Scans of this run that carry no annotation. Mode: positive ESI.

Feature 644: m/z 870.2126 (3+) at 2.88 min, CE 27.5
[
813.724[3]
690.232[4]
463.254[3]
455.825[3]
419.234[3]
327.204[6]
310.283[14]
309.280[100]
307.264[5]
287.150[4]
283.265[4]
283.176[10]
266.083[3]
239.149[6]
221.138[4]
205.221[3]
195.122[3]
]

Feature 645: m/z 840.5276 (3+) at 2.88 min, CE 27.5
[
695.890[4]
510.750[6]
496.342[10]
419.228[5]
375.201[5]
371.230[5]
327.202[6]
310.283[16]
309.280[100]
287.148[6]
283.263[10]
283.175[5]
243.123[4]
219.244[4]
195.124[5]
184.074[25]
177.113[27]
175.096[8]
]

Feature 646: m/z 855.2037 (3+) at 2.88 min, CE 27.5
[
1125.740[6]
1091.924[5]
1053.286[5]
807.484[5]
747.231[5]
519.330[5]
518.324[4]
415.253[4]
371.230[5]
331.177[5]
327.204[4]
310.283[13]
309.280[100]
287.150[5]
283.176[9]
239.149[8]
184.075[5]
177.113[20]
]

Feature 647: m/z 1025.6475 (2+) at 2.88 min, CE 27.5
[
1485.499[6]
1384.817[6]
942.039[5]
848.437[4]
823.624[6]
698.980[5]
691.263[5]
567.762[5]
542.321[9]
530.324[47]
518.323[100]
483.248[15]
471.250[54]
459.250[85]
359.833[5]
313.276[14]
309.279[5]
146.982[22]
]

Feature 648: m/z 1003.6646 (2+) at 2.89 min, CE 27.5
[
1617.220[3]
1003.679[4]
942.936[3]
519.323[2]
508.413[3]
508.342[39]
507.189[3]
496.343[22]
490.335[8]
478.332[4]
309.280[11]
274.170[2]
184.074[100]
177.112[3]
139.579[2]
]

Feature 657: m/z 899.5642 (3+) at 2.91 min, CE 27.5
[
2691.581[4]
1675.651[4]
1504.915[4]
673.467[3]
648.669[3]
532.519[3]
503.311[3]
415.257[4]
375.202[5]
371.230[5]
327.203[7]
310.283[15]
309.280[100]
283.264[5]
283.177[6]
243.124[5]
239.149[6]
221.139[3]
]

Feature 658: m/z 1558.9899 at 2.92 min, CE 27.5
[
1122.886[10]
959.131[10]
568.339[24]
531.823[8]
518.324[100]
509.262[47]
459.249[86]
323.281[7]
313.274[16]
264.804[7]
243.726[7]
173.975[6]
146.982[26]
145.826[5]
124.912[5]
]

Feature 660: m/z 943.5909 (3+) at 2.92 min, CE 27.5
[
2536.915[6]
850.598[5]
617.537[3]
536.027[3]
375.204[4]
368.279[4]
310.283[13]
309.280[100]
283.176[6]
239.150[7]
221.140[4]
]

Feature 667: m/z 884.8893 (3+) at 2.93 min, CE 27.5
[
2152.480[3]
1195.639[3]
602.759[3]
518.325[11]
463.254[3]
459.249[5]
419.229[4]
375.204[5]
371.228[4]
327.202[8]
310.282[15]
309.315[5]
309.279[100]
283.177[9]
243.124[4]
239.150[6]
221.139[3]
195.123[3]
]

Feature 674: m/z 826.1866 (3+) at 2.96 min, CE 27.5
[
1848.212[6]
1740.166[5]
1099.317[4]
609.677[4]
419.230[5]
415.255[5]
375.202[4]
331.175[5]
327.202[5]
310.283[15]
309.279[100]
287.151[4]
283.264[6]
283.175[9]
243.123[6]
239.150[5]
177.113[19]
175.097[5]
]

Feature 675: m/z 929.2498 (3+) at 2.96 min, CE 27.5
[
777.106[4]
550.317[3]
463.257[5]
419.225[3]
371.230[5]
353.307[3]
327.203[7]
317.445[3]
311.284[3]
310.283[26]
309.315[6]
309.279[100]
283.263[4]
283.177[5]
269.139[3]
239.150[6]
199.097[3]
195.123[4]
]

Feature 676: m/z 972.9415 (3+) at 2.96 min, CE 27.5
[
2018.147[9]
1712.161[8]
1252.299[8]
518.322[14]
459.249[9]
331.172[6]
327.202[11]
310.283[17]
309.280[100]
248.071[5]
243.478[4]
]

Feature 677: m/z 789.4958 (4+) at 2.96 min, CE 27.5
[
835.916[9]
754.206[9]
551.929[9]
520.109[8]
443.718[8]
310.283[22]
309.280[100]
283.263[10]
283.179[8]
262.927[7]
239.150[9]
]

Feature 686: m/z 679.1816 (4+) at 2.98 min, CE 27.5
[
2164.277[53]
2079.458[42]
1615.853[45]
1284.887[41]
1252.138[41]
952.988[36]
665.433[40]
597.226[32]
372.891[30]
323.680[28]
309.280[100]
247.993[24]
243.803[23]
209.000[24]
188.554[23]
]

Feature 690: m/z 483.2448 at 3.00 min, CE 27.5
[
483.248[57]
395.204[27]
315.762[24]
271.921[25]
184.074[100]
146.982[39]
105.111[40]
104.107[67]
91.952[97]
]

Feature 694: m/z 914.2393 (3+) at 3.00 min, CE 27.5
[
2646.859[3]
2043.251[3]
1329.751[3]
507.280[3]
419.230[3]
375.202[3]
371.230[4]
353.308[3]
331.177[3]
327.203[5]
310.283[15]
309.315[4]
309.279[100]
307.264[3]
283.175[6]
239.150[4]
221.139[4]
195.123[3]
]

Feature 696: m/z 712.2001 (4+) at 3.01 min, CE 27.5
[
2355.767[22]
1438.160[19]
703.330[17]
602.676[16]
601.326[18]
310.281[23]
309.279[100]
]

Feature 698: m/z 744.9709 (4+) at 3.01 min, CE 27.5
[
1230.853[9]
944.457[9]
827.409[8]
722.616[9]
710.610[8]
623.696[7]
327.203[9]
310.283[22]
309.280[100]
283.260[7]
239.149[7]
]

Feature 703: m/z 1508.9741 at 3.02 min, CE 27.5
[
820.002[2]
519.326[35]
518.323[94]
510.354[3]
460.253[30]
459.249[100]
314.275[2]
313.275[7]
198.091[2]
154.069[2]
146.982[18]
105.111[8]
104.107[94]
]

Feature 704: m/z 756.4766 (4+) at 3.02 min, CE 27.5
[
2683.328[14]
2308.015[12]
1217.301[11]
674.271[11]
508.962[10]
476.192[8]
371.230[10]
310.283[24]
309.279[100]
276.503[7]
217.235[6]
]

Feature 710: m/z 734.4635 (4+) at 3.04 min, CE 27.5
[
2397.865[18]
1109.556[16]
1040.086[20]
533.367[16]
472.420[12]
471.825[13]
396.528[13]
375.729[11]
310.284[36]
309.279[100]
]

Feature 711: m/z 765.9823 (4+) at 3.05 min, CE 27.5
[
2661.115[100]
2655.368[94]
2571.729[97]
2395.448[98]
1203.435[79]
502.081[67]
]

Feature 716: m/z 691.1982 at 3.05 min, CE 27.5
[
505.384[45]
416.718[43]
336.675[52]
317.183[45]
269.877[39]
171.059[45]
91.949[77]
89.060[100]
69.083[44]
63.995[32]
50.937[39]
]

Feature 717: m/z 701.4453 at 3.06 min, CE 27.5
[
491.722[23]
365.874[27]
133.087[45]
122.018[21]
91.953[56]
91.948[32]
89.060[100]
]

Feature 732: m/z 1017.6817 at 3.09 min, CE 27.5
[
522.357[5]
496.341[16]
478.331[4]
184.074[100]
104.107[22]
91.952[2]
86.097[4]
]

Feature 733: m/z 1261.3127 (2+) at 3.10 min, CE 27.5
[
1013.658[10]
519.328[3]
518.323[100]
510.358[4]
460.253[3]
459.250[74]
313.275[2]
]

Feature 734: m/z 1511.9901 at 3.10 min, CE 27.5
[
1015.649[3]
1014.632[3]
521.331[6]
520.328[20]
519.326[36]
518.324[37]
496.339[5]
462.257[4]
461.255[17]
460.254[40]
459.249[46]
313.272[3]
230.216[2]
198.090[3]
184.074[9]
146.982[6]
105.110[14]
104.107[100]
]

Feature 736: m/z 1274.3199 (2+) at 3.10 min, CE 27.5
[
1870.886[6]
1841.043[6]
544.338[35]
536.703[4]
519.329[7]
518.323[100]
485.267[14]
473.143[4]
460.250[4]
459.250[67]
311.801[4]
309.280[6]
250.947[3]
184.075[4]
175.427[3]
]

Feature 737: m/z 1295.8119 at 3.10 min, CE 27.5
[
637.715[5]
519.330[10]
518.324[53]
460.257[10]
459.250[66]
359.291[5]
309.279[7]
300.366[5]
243.792[5]
193.884[6]
185.134[5]
146.983[5]
142.184[4]
129.088[4]
126.033[4]
106.119[4]
104.107[100]
91.951[32]
]

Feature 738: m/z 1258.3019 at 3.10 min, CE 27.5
[
1004.686[2]
926.517[4]
762.975[4]
515.313[7]
510.356[3]
478.329[3]
313.275[2]
184.075[3]
104.107[100]
91.955[4]
91.949[5]
]

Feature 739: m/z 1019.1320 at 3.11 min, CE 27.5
[
523.361[2]
522.357[2]
497.344[8]
496.341[9]
479.334[2]
478.330[3]
185.077[11]
184.074[100]
105.111[3]
104.107[27]
86.097[5]
]

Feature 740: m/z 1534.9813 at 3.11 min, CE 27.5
[
570.760[8]
544.336[55]
518.324[100]
506.010[6]
485.267[51]
459.249[96]
442.286[7]
339.290[12]
204.950[6]
198.090[9]
146.983[19]
]

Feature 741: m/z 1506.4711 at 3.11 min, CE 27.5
[
1421.847[4]
1011.147[3]
1010.634[3]
927.523[2]
926.506[6]
762.979[6]
515.818[2]
515.314[8]
510.354[5]
496.342[3]
478.331[4]
198.089[3]
184.074[4]
105.111[2]
104.107[100]
]

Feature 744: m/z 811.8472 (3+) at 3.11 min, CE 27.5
[
722.902[8]
635.931[6]
583.232[7]
551.189[7]
327.806[6]
327.203[9]
310.283[27]
309.279[100]
297.838[5]
283.266[9]
283.175[6]
258.449[6]
184.074[4]
177.113[16]
]

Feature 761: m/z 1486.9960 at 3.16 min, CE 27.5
[
496.341[100]
478.330[16]
184.074[66]
104.107[61]
]

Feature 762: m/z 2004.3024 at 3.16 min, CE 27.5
[
1572.888[4]
1014.933[4]
1013.657[7]
866.965[4]
857.582[3]
850.833[4]
648.139[3]
618.738[3]
518.324[100]
510.360[5]
459.249[67]
409.173[3]
400.464[3]
314.578[3]
313.275[3]
282.410[3]
274.960[3]
184.074[4]
]

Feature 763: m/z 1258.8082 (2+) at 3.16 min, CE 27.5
[
2080.115[25]
1918.168[35]
1422.857[68]
1421.857[73]
1370.400[21]
1161.275[23]
1011.139[41]
927.527[22]
926.515[100]
763.487[35]
762.987[77]
664.646[19]
515.317[100]
510.359[84]
496.340[25]
478.329[32]
198.089[21]
184.073[24]
]

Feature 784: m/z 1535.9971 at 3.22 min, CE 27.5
[
1320.249[3]
962.454[3]
807.239[4]
611.837[4]
545.341[19]
544.338[41]
519.326[27]
518.324[85]
486.267[20]
485.265[60]
460.253[35]
459.250[100]
260.630[3]
198.090[4]
188.086[3]
182.794[3]
146.982[13]
119.666[3]
]

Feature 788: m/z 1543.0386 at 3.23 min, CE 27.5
[
879.003[15]
870.159[16]
620.329[13]
552.392[18]
551.382[35]
544.335[17]
519.328[28]
518.323[92]
492.309[35]
467.385[13]
460.254[28]
459.249[100]
270.589[15]
202.181[12]
190.313[12]
146.983[14]
137.801[12]
117.957[12]
]

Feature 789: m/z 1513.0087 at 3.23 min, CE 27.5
[
1351.029[8]
774.796[8]
764.044[7]
705.073[7]
522.359[33]
518.324[15]
504.344[7]
496.341[75]
485.266[10]
478.331[12]
459.247[15]
348.657[6]
258.110[7]
225.915[7]
184.074[77]
134.217[6]
104.107[100]
]

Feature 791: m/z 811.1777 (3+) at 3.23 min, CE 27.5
[
1937.496[12]
1865.180[12]
1311.249[10]
1134.108[9]
997.967[9]
908.309[10]
456.585[8]
310.282[9]
309.280[100]
282.850[7]
245.807[7]
242.492[6]
229.344[7]
220.940[7]
184.074[9]
177.112[12]
]

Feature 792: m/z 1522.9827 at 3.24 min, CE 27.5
[
614.578[18]
518.323[56]
485.265[31]
459.249[100]
453.832[20]
227.330[17]
181.282[15]
166.636[16]
162.807[16]
160.570[16]
136.117[19]
133.711[18]
129.460[16]
115.193[18]
]

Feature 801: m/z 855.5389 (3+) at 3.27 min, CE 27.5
[
1617.231[8]
987.026[6]
688.688[7]
576.543[7]
541.589[6]
539.254[7]
381.465[7]
327.203[6]
310.283[15]
309.279[100]
213.615[5]
199.095[6]
195.120[5]
177.113[12]
]

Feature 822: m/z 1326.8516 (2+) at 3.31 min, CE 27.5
[
705.888[6]
631.238[6]
630.338[6]
597.637[5]
545.345[19]
544.338[100]
486.268[11]
485.266[77]
272.260[4]
242.390[5]
222.876[4]
212.962[4]
210.088[4]
191.633[4]
187.939[4]
]

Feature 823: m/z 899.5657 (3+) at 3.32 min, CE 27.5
[
2120.531[22]
1630.162[28]
534.146[19]
309.279[100]
293.809[14]
211.645[13]
]

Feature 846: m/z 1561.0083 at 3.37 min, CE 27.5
[
1047.181[38]
663.383[31]
544.343[68]
485.266[100]
459.252[66]
386.125[26]
339.718[26]
321.826[27]
265.912[25]
242.849[27]
235.938[25]
170.320[19]
155.904[19]
144.925[20]
118.169[18]
110.054[16]
]

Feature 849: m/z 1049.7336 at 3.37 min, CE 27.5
[
528.390[16]
522.356[19]
510.378[10]
493.503[10]
485.264[11]
384.939[9]
184.074[82]
104.107[100]
98.034[8]
91.953[35]
]

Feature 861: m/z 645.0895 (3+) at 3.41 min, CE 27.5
[
708.582[17]
632.672[19]
345.914[17]
343.635[16]
309.281[100]
283.261[16]
177.113[13]
172.142[11]
161.992[11]
133.086[46]
]

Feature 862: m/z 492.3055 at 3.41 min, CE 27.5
[
492.305[95]
433.272[34]
346.336[42]
156.193[21]
146.982[61]
91.953[92]
86.097[100]
]

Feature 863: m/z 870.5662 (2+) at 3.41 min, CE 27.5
[
1628.518[8]
1614.078[8]
946.488[7]
817.273[8]
721.237[8]
496.684[6]
375.206[6]
331.176[6]
309.280[100]
213.974[4]
202.934[4]
199.096[6]
184.075[5]
177.112[15]
158.173[4]
133.086[56]
131.070[5]
]

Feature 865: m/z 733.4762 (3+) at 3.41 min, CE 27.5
[
2056.570[12]
1562.121[12]
607.572[7]
417.469[7]
403.364[7]
310.283[16]
309.280[100]
214.459[5]
192.752[6]
177.112[13]
155.070[5]
]

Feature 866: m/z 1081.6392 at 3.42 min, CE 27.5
[
848.339[10]
576.753[12]
544.338[13]
485.269[21]
382.757[12]
341.322[10]
325.366[11]
315.327[10]
237.099[10]
161.828[9]
146.982[15]
141.188[9]
104.107[100]
91.951[54]
80.026[10]
]

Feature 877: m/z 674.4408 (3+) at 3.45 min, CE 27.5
[
310.282[16]
309.279[100]
286.951[6]
239.150[7]
226.890[5]
210.473[5]
186.467[6]
184.074[30]
180.067[5]
177.113[17]
143.709[5]
]

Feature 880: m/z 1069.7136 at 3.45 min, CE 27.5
[
856.032[12]
804.876[12]
779.126[12]
662.670[12]
638.556[11]
548.368[28]
530.360[11]
522.357[26]
462.849[12]
417.804[13]
382.943[15]
335.799[13]
237.957[12]
184.074[88]
136.174[10]
104.107[100]
91.950[55]
]

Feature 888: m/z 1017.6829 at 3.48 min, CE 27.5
[
929.409[19]
522.353[44]
496.339[26]
478.328[22]
276.914[15]
234.126[15]
184.074[96]
184.059[19]
131.875[15]
104.107[100]
91.953[48]
74.042[16]
]

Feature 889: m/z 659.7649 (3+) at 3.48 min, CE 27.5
[
1806.680[15]
675.860[14]
619.389[13]
544.142[13]
415.254[12]
341.583[13]
339.243[10]
310.283[25]
309.303[9]
309.279[100]
266.100[9]
201.735[9]
163.303[8]
151.829[9]
]

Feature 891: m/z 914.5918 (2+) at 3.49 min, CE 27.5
[
1738.806[7]
1603.312[7]
1006.501[7]
721.348[5]
458.731[5]
309.280[100]
245.178[5]
242.435[4]
231.436[4]
219.207[4]
198.980[4]
177.113[13]
133.086[31]
131.070[4]
]

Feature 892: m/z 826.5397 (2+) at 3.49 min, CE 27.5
[
1186.634[6]
640.246[5]
309.280[100]
287.150[4]
280.689[4]
259.656[4]
240.154[4]
231.345[3]
192.206[3]
184.075[3]
177.112[15]
176.291[3]
175.705[4]
169.255[3]
151.097[4]
133.086[47]
131.070[6]
117.091[3]
]

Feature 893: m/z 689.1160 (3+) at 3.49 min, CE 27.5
[
925.445[10]
711.558[9]
484.176[8]
455.126[8]
453.143[8]
388.459[7]
310.283[17]
309.281[100]
219.044[7]
181.887[8]
177.113[17]
176.310[6]
172.767[6]
165.620[7]
]

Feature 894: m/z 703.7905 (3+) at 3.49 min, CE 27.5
[
1535.661[15]
874.997[11]
621.518[10]
493.712[10]
339.149[9]
310.283[14]
309.279[100]
191.520[6]
184.074[13]
177.448[7]
177.113[12]
160.761[6]
160.748[7]
160.333[7]
149.429[6]
]

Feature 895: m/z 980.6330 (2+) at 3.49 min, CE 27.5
[
1820.271[21]
1370.072[18]
444.565[13]
310.284[20]
309.280[100]
217.551[12]
201.588[9]
]

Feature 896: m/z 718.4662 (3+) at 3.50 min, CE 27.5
[
1809.158[18]
857.679[16]
752.698[16]
366.655[14]
309.280[100]
195.080[10]
184.073[14]
177.113[20]
155.512[11]
]

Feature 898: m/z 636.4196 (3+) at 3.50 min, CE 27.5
[
1180.255[6]
994.602[6]
706.528[5]
295.291[5]
243.351[4]
228.124[5]
184.074[100]
133.061[3]
]

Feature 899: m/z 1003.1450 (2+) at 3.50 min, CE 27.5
[
1339.755[37]
1325.040[36]
1254.244[33]
1232.178[31]
1212.230[35]
1141.681[34]
325.912[30]
309.280[100]
308.154[25]
180.500[21]
]

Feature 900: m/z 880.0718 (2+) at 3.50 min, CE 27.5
[
875.041[23]
832.850[27]
794.002[26]
351.050[21]
289.884[18]
283.264[100]
225.203[21]
143.862[14]
133.086[26]
]

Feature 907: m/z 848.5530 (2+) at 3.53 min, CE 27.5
[
1263.100[3]
497.960[3]
375.205[4]
371.230[3]
309.279[100]
287.151[3]
283.177[4]
261.132[3]
258.989[2]
241.074[2]
239.150[3]
214.778[3]
177.112[11]
155.071[4]
133.086[35]
131.070[5]
]

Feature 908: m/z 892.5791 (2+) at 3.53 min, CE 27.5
[
428.091[4]
386.439[3]
310.283[6]
309.279[100]
267.407[3]
229.433[4]
219.292[3]
200.431[2]
177.112[12]
175.097[4]
155.071[4]
133.086[29]
131.071[3]
125.723[2]
]

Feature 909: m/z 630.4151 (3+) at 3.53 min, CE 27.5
[
1110.332[25]
309.280[100]
304.253[21]
142.866[14]
133.086[49]
]

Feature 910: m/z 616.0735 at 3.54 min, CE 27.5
[
557.165[100]
498.156[3]
283.265[4]
208.888[3]
190.192[3]
133.087[6]
126.961[3]
91.953[8]
91.946[3]
89.060[7]
61.907[5]
56.069[2]
]

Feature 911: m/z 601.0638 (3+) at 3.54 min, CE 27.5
[
1782.015[100]
678.097[90]
608.268[99]
427.882[80]
179.584[68]
177.016[50]
134.135[46]
133.758[45]
125.849[50]
]

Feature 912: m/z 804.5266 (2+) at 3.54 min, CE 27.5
[
1084.473[8]
819.225[7]
617.290[7]
592.272[7]
562.269[7]
535.223[7]
389.995[6]
354.765[7]
311.990[6]
309.279[100]
177.112[18]
155.071[6]
133.086[57]
131.071[6]
113.059[4]
]

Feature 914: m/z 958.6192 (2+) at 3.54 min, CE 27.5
[
1735.157[15]
1586.198[18]
1446.856[17]
732.563[15]
443.082[13]
309.280[100]
251.672[11]
201.601[10]
197.456[10]
133.087[25]
]

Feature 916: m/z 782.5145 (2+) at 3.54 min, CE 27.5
[
1408.092[16]
694.724[12]
680.742[13]
667.351[13]
553.347[11]
466.308[11]
317.209[10]
311.298[11]
309.280[100]
283.262[15]
265.413[9]
217.918[8]
194.819[8]
184.074[12]
177.113[27]
152.503[7]
133.086[89]
113.060[7]
]

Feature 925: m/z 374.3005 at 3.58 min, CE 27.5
[
374.304[100]
350.897[1]
333.277[1]
333.151[1]
294.878[1]
223.034[1]
191.085[1]
127.171[1]
102.874[1]
91.952[2]
]

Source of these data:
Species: Mus musculus
Instrument: Thermo Q Exactive Orbitrap
Study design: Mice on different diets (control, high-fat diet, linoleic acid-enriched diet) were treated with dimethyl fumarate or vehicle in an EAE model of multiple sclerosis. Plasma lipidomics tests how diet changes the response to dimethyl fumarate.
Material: blood plasma
Medium: control diet
Treatment: vehicle
Sample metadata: sample source: Plasma; chromatography: Reversed phase; Thermo Acclaim C30 (150 x 2.1mm,3um)
Data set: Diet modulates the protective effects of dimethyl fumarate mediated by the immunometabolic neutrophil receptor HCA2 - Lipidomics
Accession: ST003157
